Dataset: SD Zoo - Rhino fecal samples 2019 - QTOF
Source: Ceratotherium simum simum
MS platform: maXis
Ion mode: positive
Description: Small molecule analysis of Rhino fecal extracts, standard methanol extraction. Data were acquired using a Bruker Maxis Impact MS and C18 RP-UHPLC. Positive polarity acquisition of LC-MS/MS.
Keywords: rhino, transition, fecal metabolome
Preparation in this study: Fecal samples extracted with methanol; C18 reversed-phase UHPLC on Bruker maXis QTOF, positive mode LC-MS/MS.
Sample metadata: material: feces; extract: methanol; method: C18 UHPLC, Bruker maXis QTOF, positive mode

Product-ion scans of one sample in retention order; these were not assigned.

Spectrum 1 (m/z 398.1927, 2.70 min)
352.1869(100.0)
398.1922(39.9)
334.1754(36.0)
316.1681(24.1)
353.1932(19.8)
110.0704(10.9)
354.1988(8.0)
319.1608(7.2)
317.1536(6.4)
336.1779(5.6)
337.1758(5.4)
107.0849(5.2)
335.1731(4.9)
307.1707(4.3)
84.0827(4.3)
97.1025(3.5)
325.1749(3.4)
124.0752(3.2)
209.0920(3.0)

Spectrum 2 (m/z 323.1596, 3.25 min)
164.0706(100.0)
136.0765(35.8)
124.0751(11.8)
165.0736(7.9)
182.0829(7.9)
222.1483(6.0)
96.0813(4.4)
204.1402(4.4)
147.0415(3.0)
137.0771(2.9)
159.1158(2.8)
125.0807(2.4)
215.0329(2.3)
108.0804(2.0)

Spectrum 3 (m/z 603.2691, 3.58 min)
415.1639(100.0)
263.0805(55.1)
245.0701(37.0)
227.0597(21.8)
416.1678(21.2)
264.0843(5.4)
433.1746(5.3)
417.1708(3.7)
246.0742(3.6)
281.0925(3.2)
228.0644(2.2)

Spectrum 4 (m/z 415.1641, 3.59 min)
245.0699(100.0)
263.0802(73.1)
227.0596(67.2)
209.0488(15.9)
246.0737(12.4)
415.1621(7.4)
264.0848(6.8)
228.0633(5.4)
281.0890(4.1)
189.0433(3.8)
171.0335(3.5)
153.0244(3.0)
413.2524(2.7)

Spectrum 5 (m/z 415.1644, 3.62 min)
245.0701(100.0)
263.0810(66.7)
227.0611(47.7)
209.0492(14.2)
246.0747(10.6)
281.0917(6.8)
413.2448(6.3)
171.0330(5.6)
91.0550(5.3)
415.1648(4.1)
107.0505(4.0)
259.1684(3.9)
267.1200(3.9)
241.0703(3.8)
228.0662(3.7)
243.1137(3.7)
224.1004(3.7)
145.0662(3.5)
181.1297(3.4)
343.0840(3.4)
205.1315(3.4)
264.0865(3.3)

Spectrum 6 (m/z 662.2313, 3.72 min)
295.0967(100.0)
267.1018(22.6)
296.0999(20.4)
313.1070(10.7)
268.1050(4.1)
285.1120(3.0)
249.0915(2.9)
297.1031(2.5)
253.0860(2.4)
314.1103(2.2)
277.0863(2.1)

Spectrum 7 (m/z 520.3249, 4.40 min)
520.3272(100.0)
518.3120(9.1)
137.0587(8.9)
402.2674(8.7)
114.0915(6.3)
517.2874(6.3)
199.1819(6.2)
351.2341(4.8)
285.1199(4.7)
381.2005(4.4)
368.1264(4.4)
123.0411(4.3)
487.1494(4.2)
107.0890(4.1)
363.1733(4.0)
97.0655(4.0)
341.1741(4.0)
489.1525(3.9)
338.0899(3.8)
384.2568(3.8)

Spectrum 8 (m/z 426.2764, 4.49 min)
301.1926(100.0)
426.2744(51.8)
302.1920(18.5)
144.1016(16.1)
300.1839(11.5)
272.1499(11.3)
424.2984(8.6)
133.0659(8.2)
122.0977(7.9)
237.1120(7.5)
95.0855(7.2)
126.0928(7.2)
312.2227(7.2)
124.1109(7.0)
213.1303(6.9)
289.1499(6.9)
130.0874(6.7)
424.2636(6.0)
303.2028(5.9)
352.2513(5.6)
411.3239(5.4)
100.0779(5.3)

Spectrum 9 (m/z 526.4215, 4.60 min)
331.0821(100.0)
526.4196(70.2)
332.0857(14.0)
524.4078(10.7)
316.0561(8.2)
199.1783(5.1)
315.0515(5.0)
114.0910(4.8)
467.3723(4.5)
275.2000(4.0)
216.2057(3.9)
153.0547(3.3)
270.0482(3.1)
523.3586(3.1)
507.2268(2.9)
130.0870(2.9)
223.0923(2.8)
262.1411(2.7)
216.0696(2.7)

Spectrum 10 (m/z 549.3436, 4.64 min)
300.1842(100.0)
299.1766(46.7)
549.3422(33.8)
301.1880(26.1)
425.2663(23.0)
424.2584(13.0)
547.3182(5.6)
426.2669(3.2)
285.1592(2.9)
300.1252(2.2)
241.1718(2.2)
311.0867(2.1)
301.1432(2.1)

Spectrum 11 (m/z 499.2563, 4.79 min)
305.1274(100.0)
287.1170(67.5)
269.1068(47.8)
499.2559(12.8)
306.1299(12.7)
323.1388(10.3)
288.1198(10.0)
251.0957(8.5)
270.1109(6.6)
231.0895(3.2)
257.1061(2.2)
267.1217(2.2)

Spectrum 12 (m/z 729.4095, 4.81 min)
499.2584(100.0)
305.1272(51.1)
500.2624(24.9)
287.1169(16.9)
269.1063(14.0)
501.2621(5.8)
306.1327(4.6)
517.2679(4.6)
323.1383(3.8)
288.1259(2.8)
307.1255(2.7)
197.0806(2.4)
443.1575(2.1)

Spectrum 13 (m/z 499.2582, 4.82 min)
305.1278(100.0)
287.1173(89.6)
269.1061(57.7)
306.1308(19.3)
288.1202(13.4)
323.1395(12.6)
499.2642(9.9)
251.0933(9.4)
404.2803(7.7)
386.2664(6.5)
270.1075(6.2)
257.1054(5.9)
368.2580(5.0)
295.1483(4.7)
497.2445(4.6)
237.1092(4.5)
497.2860(4.3)
496.3353(4.3)
231.0887(4.2)
309.1260(4.1)
307.1333(3.9)
267.1140(3.6)

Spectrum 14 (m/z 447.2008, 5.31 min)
146.0604(100.0)
133.0647(40.8)
147.0625(11.6)
134.0673(7.3)
105.0700(6.4)
186.0570(5.2)
161.1331(3.6)
119.0870(3.4)
173.1361(3.1)
172.0724(3.1)
295.0593(3.1)
93.0689(2.6)
387.2668(2.3)
279.1223(2.3)

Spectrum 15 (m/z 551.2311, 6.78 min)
551.2298(100.0)
523.2392(6.6)
371.1629(6.6)
293.1732(6.3)
549.3009(5.9)
524.2424(5.2)
549.3774(4.9)
548.3093(4.7)
109.1014(4.7)
463.2394(4.6)
291.1656(4.5)
123.0403(4.5)
253.1375(4.4)

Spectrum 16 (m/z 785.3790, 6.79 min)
785.3719(100.0)
89.0603(4.8)
323.1145(4.7)
781.5398(4.5)
782.4134(4.5)
271.1191(4.4)

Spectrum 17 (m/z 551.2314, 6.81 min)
551.2328(100.0)
521.2528(9.7)
181.0838(9.0)
523.2695(8.9)
523.2319(7.6)
137.0574(6.0)
339.1456(5.3)
315.2000(5.2)
197.0793(5.1)
479.2361(5.1)
305.1687(5.0)
492.2188(4.8)
549.3287(4.7)
522.2618(4.6)
237.1098(4.6)
436.2325(4.6)
548.7889(4.5)
525.2877(4.3)

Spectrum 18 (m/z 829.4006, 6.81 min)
829.4019(100.0)
793.4709(5.3)
217.1243(5.1)
499.3411(4.8)
211.1010(4.4)

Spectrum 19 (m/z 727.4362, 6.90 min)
727.4336(100.0)
237.1099(3.8)
89.0581(3.3)
197.0828(3.0)
363.1844(2.9)
85.1020(2.8)
683.9125(2.8)
684.4006(2.7)
725.3704(2.5)
683.3900(2.5)
144.0763(2.4)
221.1348(2.4)
267.1231(2.4)
341.2008(2.3)
424.2728(2.3)
209.0813(2.2)
367.1671(2.2)
724.5306(2.1)

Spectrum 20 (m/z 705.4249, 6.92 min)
705.4227(100.0)
661.3959(5.1)
411.2180(4.4)
421.2325(3.7)
661.8898(3.7)
357.1600(3.6)
703.4059(3.4)
71.0856(3.0)
123.0407(2.6)
196.1089(2.5)

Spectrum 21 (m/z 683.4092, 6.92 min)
683.4073(100.0)
681.4460(6.6)
351.1684(4.6)
680.4904(4.0)
163.1115(3.7)
181.0828(3.5)
425.2130(3.4)
121.0639(3.3)
247.2099(3.3)
89.0599(3.1)
339.1718(3.1)
193.0814(2.9)
207.1047(2.8)
385.1721(2.7)
237.1064(2.6)
680.3948(2.6)
123.0397(2.5)
251.0887(2.5)
199.0967(2.5)
153.0912(2.4)
337.2104(2.4)
639.9158(2.4)

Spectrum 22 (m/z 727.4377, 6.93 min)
727.4354(100.0)
683.4095(10.0)
133.0858(9.2)
683.9078(8.3)
123.0423(7.8)
725.5406(7.1)
165.1276(6.0)
177.1125(5.6)
209.0762(5.5)
159.1136(5.0)
689.3854(4.8)
724.5074(4.7)

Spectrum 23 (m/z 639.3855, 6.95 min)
639.3823(100.0)
341.2077(18.9)
357.2289(16.8)
123.0417(7.6)
637.4484(7.4)
293.1764(7.2)
636.4050(6.6)
341.1578(6.4)
375.2456(6.0)
165.0532(5.9)
335.1904(5.9)
209.0721(5.8)
121.1035(5.4)
265.1130(5.3)
321.2181(5.2)
353.2042(5.2)
211.0940(5.1)
253.1373(5.1)
179.0707(4.9)
173.1343(4.8)
345.1502(4.5)
342.2116(4.5)

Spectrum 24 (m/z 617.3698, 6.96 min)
617.3705(100.0)
540.0051(73.9)
319.2261(41.7)
475.9930(23.4)
393.9733(23.2)
477.9909(21.9)
558.0206(21.0)
415.9774(10.8)
455.9911(10.1)
351.9604(8.8)
119.0846(7.3)
165.0894(7.1)
331.9521(6.3)
311.9457(5.4)
457.9797(5.1)
320.2303(5.0)
349.9637(4.9)
369.1897(4.9)
281.1301(4.8)
321.2095(4.8)
357.2371(4.8)
109.0686(4.8)

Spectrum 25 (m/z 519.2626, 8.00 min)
519.2613(100.0)
363.1716(9.4)
251.0484(3.8)
307.1096(3.1)
461.2410(2.7)
181.0838(2.4)
419.2321(2.3)
517.2587(2.3)
517.3685(2.0)
137.0555(1.9)
462.2535(1.7)
364.1767(1.7)
157.0846(1.6)
181.1240(1.4)
169.0858(1.3)
193.0813(1.3)
463.2516(1.3)

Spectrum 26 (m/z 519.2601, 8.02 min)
519.2618(100.0)
493.2574(5.5)
462.2407(4.9)
363.1706(4.6)
449.2728(4.0)
506.2318(3.7)
463.2389(3.5)
307.1114(3.3)
251.0487(3.0)
517.3560(2.2)
109.1002(1.9)
308.1168(1.9)
223.0929(1.8)
364.1784(1.8)
464.2571(1.8)
291.1154(1.6)
517.2804(1.6)

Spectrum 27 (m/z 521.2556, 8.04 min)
521.2550(100.0)
519.2607(29.6)
462.2456(7.5)
449.2677(3.0)
493.2616(2.9)
463.2441(2.6)
494.2627(1.8)
479.2443(1.3)
237.1102(1.3)
433.2443(1.3)
447.2216(1.1)
419.2348(1.1)
506.2335(1.0)
434.2440(1.0)
492.2192(0.9)
507.2278(0.9)
123.0823(0.8)
168.0651(0.8)
253.1408(0.8)
349.1606(0.7)
295.1475(0.7)
519.3964(0.7)

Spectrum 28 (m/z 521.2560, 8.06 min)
521.2574(100.0)
519.2616(47.6)
462.2437(10.6)
449.2711(6.1)
493.2570(4.2)
123.0804(3.1)
463.2521(2.7)
519.1968(2.7)
492.2105(2.3)
247.0976(1.9)
169.0848(1.9)
519.3606(1.8)
123.0412(1.7)
193.0857(1.6)
195.0990(1.6)
237.1091(1.5)
435.2402(1.5)
273.1823(1.4)
434.2512(1.4)

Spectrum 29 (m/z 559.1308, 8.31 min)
559.1291(100.0)
301.2073(17.8)
237.1084(11.9)
123.0412(11.1)
195.1012(8.5)
357.0739(7.3)
181.0808(7.0)
179.0685(7.0)
223.0919(6.3)
501.3867(5.8)
287.0049(5.7)
301.0582(5.5)
358.0656(5.2)
227.0923(5.1)
224.0630(4.9)
281.1353(4.8)
137.0572(4.6)
197.0845(4.3)
313.1176(4.3)
557.2440(4.3)
300.0636(4.3)
310.1642(4.1)

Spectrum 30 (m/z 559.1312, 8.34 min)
559.1303(100.0)
123.0411(10.7)
295.1530(9.5)
197.0783(9.1)
237.1090(8.7)
195.1000(7.6)
557.2559(6.9)
137.0577(6.8)
224.0635(6.0)
367.2049(5.7)
223.0956(5.5)
279.1316(4.5)
496.3024(4.4)
283.1125(4.3)
253.1391(4.2)
557.4118(4.1)
327.1259(4.0)
369.1947(3.9)
251.1258(3.9)
177.0871(3.7)
325.1629(3.6)
236.1324(3.5)

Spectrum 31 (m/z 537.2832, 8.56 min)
537.2827(100.0)
535.2723(62.6)
123.0405(17.7)
509.2854(12.5)
267.1189(10.7)
295.1505(9.7)
351.1790(9.4)
251.1248(9.1)
137.0596(8.7)
349.1646(8.7)
197.0778(8.5)
193.0833(7.3)
256.2637(7.2)
293.1342(6.5)
195.0947(6.2)
508.2466(6.2)
279.1231(5.8)
165.0529(5.5)
510.2931(5.2)
181.0827(5.1)

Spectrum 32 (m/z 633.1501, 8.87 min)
633.1504(100.0)
295.1520(9.4)
123.0413(9.1)
357.0694(7.3)
197.0796(6.3)
329.2447(5.7)
329.1557(5.7)
631.4447(5.1)
237.1102(5.0)
181.0860(4.9)
209.0786(4.5)
311.1497(4.2)
355.0705(4.0)
223.1003(3.8)
286.0127(3.8)
325.1638(3.6)
223.0678(3.5)
367.2100(3.5)
211.0948(3.4)
358.0588(3.4)
271.1155(3.4)
139.0743(3.3)

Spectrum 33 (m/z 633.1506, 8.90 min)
633.1502(100.0)
311.1472(6.2)
357.0692(5.1)
237.1100(4.9)
295.1506(4.0)
329.2401(3.4)
239.1247(3.3)
223.0602(3.1)
149.0496(3.0)
123.0415(2.9)
299.0661(2.9)
631.4839(2.9)
327.1397(2.8)
177.0903(2.8)
181.0878(2.7)
385.1847(2.7)
358.0732(2.6)
137.0589(2.5)
209.0764(2.5)
301.0662(2.5)
179.1065(2.4)
195.0974(2.4)

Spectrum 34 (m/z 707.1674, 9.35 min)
707.1693(100.0)
123.0426(4.7)
355.0676(4.3)
211.0930(4.3)
705.3941(3.6)
703.5333(3.2)
165.0570(3.1)
181.0794(3.1)
309.1266(2.9)
361.0266(2.9)
329.1570(2.8)
255.1207(2.6)
209.0801(2.6)
164.0782(2.6)
351.1696(2.6)
705.3546(2.5)
335.1421(2.4)
223.0917(2.4)
409.2100(2.4)
197.0806(2.4)
137.0576(2.3)
193.0759(2.3)

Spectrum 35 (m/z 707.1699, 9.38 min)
707.1693(100.0)
357.0643(3.7)
356.0732(3.2)
355.0715(2.8)
361.0303(2.5)
195.1000(2.3)
299.0637(2.2)
181.0839(2.1)
123.0433(2.1)
301.0614(2.1)
401.1819(2.0)
137.0567(1.8)
704.5257(1.8)
237.1116(1.6)
415.1934(1.6)
373.0994(1.6)
223.0656(1.4)
371.1076(1.4)
193.0810(1.4)
399.1967(1.3)
293.1334(1.2)
153.0538(1.2)

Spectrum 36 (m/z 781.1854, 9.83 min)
781.1884(100.0)
356.0681(6.3)
355.0675(5.2)
357.0689(4.8)
361.0270(3.1)
137.0574(3.1)
123.0416(3.0)
223.0643(2.9)
425.2194(2.8)
371.1103(2.7)
195.1011(2.7)
295.1552(2.5)
237.1130(2.3)
181.0802(2.2)
197.0810(2.2)
385.1806(2.2)
253.1086(2.1)
285.0193(2.0)
209.0777(1.9)
369.1863(1.9)
359.0602(1.9)
299.0605(1.8)

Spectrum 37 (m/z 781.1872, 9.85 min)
781.1889(100.0)
137.0586(9.4)
123.0418(9.3)
355.0664(6.6)
237.1082(5.9)
367.1758(5.6)
223.0632(5.2)
369.1876(5.1)
381.1943(4.8)
285.0125(4.7)
209.0784(4.7)
357.0699(4.7)
179.0680(4.6)
193.0815(4.6)
197.0790(4.3)
287.0068(4.3)
211.0949(4.2)
409.2195(4.2)
351.1752(4.0)
356.0717(3.6)
661.3472(3.4)
251.1253(3.4)

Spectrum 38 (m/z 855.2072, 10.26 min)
855.2059(100.0)
355.0711(18.8)
853.4569(11.0)
123.0412(10.9)
237.1125(10.7)
197.0772(9.7)
373.1016(8.6)
193.0874(8.5)
323.1475(8.3)
357.0660(8.3)
356.0793(7.0)
325.1602(6.8)
179.0713(6.1)
359.0235(6.1)
371.1022(6.1)
293.1351(5.9)
221.1161(5.8)
345.1558(5.8)
369.1922(5.8)
372.1077(5.8)
251.1271(5.7)
209.0791(5.6)

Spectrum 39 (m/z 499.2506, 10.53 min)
237.1109(100.0)
123.0425(57.3)
295.1519(54.0)
179.0669(46.6)
181.0846(43.0)
195.1010(42.0)
251.1252(38.1)
497.2685(37.1)
137.0591(35.7)
209.0754(35.7)
197.0784(29.7)
235.1297(25.6)
311.1441(24.0)
223.0941(23.4)
193.0835(20.9)
177.0893(20.4)
239.1247(18.9)
255.1199(18.3)
369.1902(17.7)
183.0624(17.2)
309.1664(16.5)
293.1431(16.5)

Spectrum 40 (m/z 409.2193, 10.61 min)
237.1093(100.0)
351.1749(52.4)
179.0676(51.7)
409.2184(46.8)
223.0919(42.4)
349.1982(29.1)
123.0409(27.5)
179.1054(24.5)
235.1320(24.3)
195.0996(22.7)
181.0851(21.3)
221.1135(21.2)
209.0784(20.7)
295.1513(19.8)
291.1544(19.7)
293.1400(19.2)
349.1619(18.1)
407.2053(17.5)
193.0827(16.6)
194.0874(14.5)
177.0900(14.2)
137.0559(12.5)

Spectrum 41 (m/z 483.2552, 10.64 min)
237.1091(100.0)
181.0839(54.2)
123.0412(53.2)
295.1509(41.8)
179.0701(33.4)
195.0970(30.2)
193.0815(29.2)
481.2775(27.1)
481.2427(26.7)
209.0791(26.6)
223.0932(26.1)
235.1292(24.4)
353.1927(21.0)
351.1774(20.7)
177.0898(17.4)
253.1390(17.0)
197.0799(16.4)
121.0611(16.1)
183.0627(16.0)
279.1573(15.8)
253.1063(15.8)
251.1250(15.7)

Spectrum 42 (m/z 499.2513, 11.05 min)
237.1106(100.0)
123.0420(71.4)
181.0847(57.0)
195.1004(52.2)
295.1497(50.6)
179.0676(35.2)
209.0760(35.0)
235.1297(34.4)
251.1279(34.2)
497.2755(33.1)
223.0955(29.7)
197.0787(29.7)
158.9649(27.2)
226.9530(26.2)
193.0832(24.6)
255.1214(24.5)
137.0553(23.2)
369.1931(22.9)
177.0876(21.9)
253.1078(19.8)
293.1755(18.4)
239.0900(18.2)

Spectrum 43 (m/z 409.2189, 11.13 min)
237.1098(100.0)
179.0671(62.0)
223.0938(42.2)
123.0411(37.3)
351.1787(36.3)
195.1000(34.4)
409.2192(31.5)
407.2401(28.9)
407.2018(27.1)
181.0836(24.3)
235.1301(22.1)
221.1148(21.2)
179.1048(20.8)
291.1569(20.5)
209.0791(20.4)
295.1512(19.4)
251.1299(19.1)
193.0826(18.9)
293.1343(14.4)
163.0722(13.4)
197.0800(13.4)
349.2025(13.3)

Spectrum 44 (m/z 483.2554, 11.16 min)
237.1105(100.0)
181.0841(52.0)
123.0408(49.6)
295.1524(37.5)
251.1230(36.0)
481.2653(27.5)
293.1365(26.7)
223.0930(26.5)
195.1006(26.0)
179.0684(26.0)
483.2521(25.4)
481.2494(24.3)
209.0769(24.0)
193.0845(23.8)
137.0557(22.4)
163.0725(18.4)
179.1034(17.6)
267.1192(17.1)
121.0636(16.8)
235.1317(16.8)
351.1733(16.8)
309.1699(14.7)

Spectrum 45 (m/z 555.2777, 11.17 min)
123.0414(100.0)
237.1102(92.7)
295.1544(78.0)
195.1007(69.4)
181.0831(61.5)
179.0673(53.9)
251.1270(53.1)
197.0795(52.0)
193.0843(51.6)
553.2872(48.2)
209.0791(46.0)
309.1641(42.4)
137.0570(37.1)
552.6415(34.5)
555.2779(31.1)
177.0883(31.0)
255.1219(27.4)
223.0949(25.6)
293.1389(24.9)
251.0875(24.7)
179.1055(23.6)
235.1312(22.8)

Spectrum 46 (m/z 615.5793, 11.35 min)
615.5802(100.0)
123.0423(13.3)
237.1105(12.4)
295.1528(9.0)
197.0760(7.9)
311.1490(6.4)
209.0809(6.3)
137.0573(6.2)
613.3149(5.6)
181.0840(5.5)
329.1542(5.2)
226.9534(4.8)
193.0841(4.5)
559.5148(4.1)
255.1198(4.0)
235.1292(3.9)
293.1364(3.7)
239.1271(3.6)
309.1285(3.6)
158.9683(3.5)
283.1166(3.5)
251.1250(3.2)

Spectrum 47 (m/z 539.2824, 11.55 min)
282.2788(100.0)
123.0413(49.5)
237.1095(49.2)
197.0779(32.0)
537.3020(27.9)
295.1535(25.3)
539.2844(24.5)
537.2610(23.7)
195.1008(22.8)
137.0562(22.1)
279.1202(20.3)
209.0791(19.3)
251.1237(18.2)
181.0824(17.5)
283.2811(16.9)
193.0835(15.4)
235.1303(15.1)
179.0661(14.3)
293.1342(13.9)
223.0930(13.7)
353.1914(13.7)
281.2941(13.4)

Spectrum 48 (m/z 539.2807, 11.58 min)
282.2793(100.0)
237.1093(71.8)
123.0407(59.3)
295.1526(46.0)
179.0693(38.5)
181.0840(36.8)
537.2993(36.3)
539.2764(33.7)
293.1376(31.6)
299.3051(31.3)
251.1258(31.2)
193.0824(28.6)
351.1763(26.0)
195.0984(25.0)
197.0798(24.5)
179.1043(22.7)
137.0570(21.6)
309.1686(20.6)
409.2231(20.6)
307.1522(19.6)
132.9876(18.4)
209.0780(17.9)

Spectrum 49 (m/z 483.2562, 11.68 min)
237.1102(100.0)
123.0413(65.3)
295.1504(49.1)
179.0688(42.8)
251.1242(35.8)
351.1793(35.6)
481.2415(32.4)
137.0574(32.0)
177.0892(32.0)
481.2757(30.8)
193.0841(29.0)
181.0822(27.1)
195.0997(24.0)
209.0799(23.6)
235.1315(22.9)
197.0808(22.2)
221.1143(22.0)
223.0943(21.6)
279.1573(20.6)
483.2585(19.8)
353.1981(18.5)
219.1009(17.2)

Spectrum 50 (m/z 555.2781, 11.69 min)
237.1098(100.0)
123.0420(76.2)
181.0830(59.9)
195.1006(50.1)
251.1263(47.9)
295.1520(44.6)
553.2973(36.0)
158.9649(33.6)
137.0582(32.2)
226.9523(27.0)
193.0857(26.0)
555.2839(25.4)
197.0775(25.1)
311.1445(24.9)
209.0806(23.1)
552.6386(22.8)
307.1500(20.8)
223.0933(19.7)
309.1701(19.3)
211.0937(18.6)
235.1272(18.2)
253.1078(16.1)
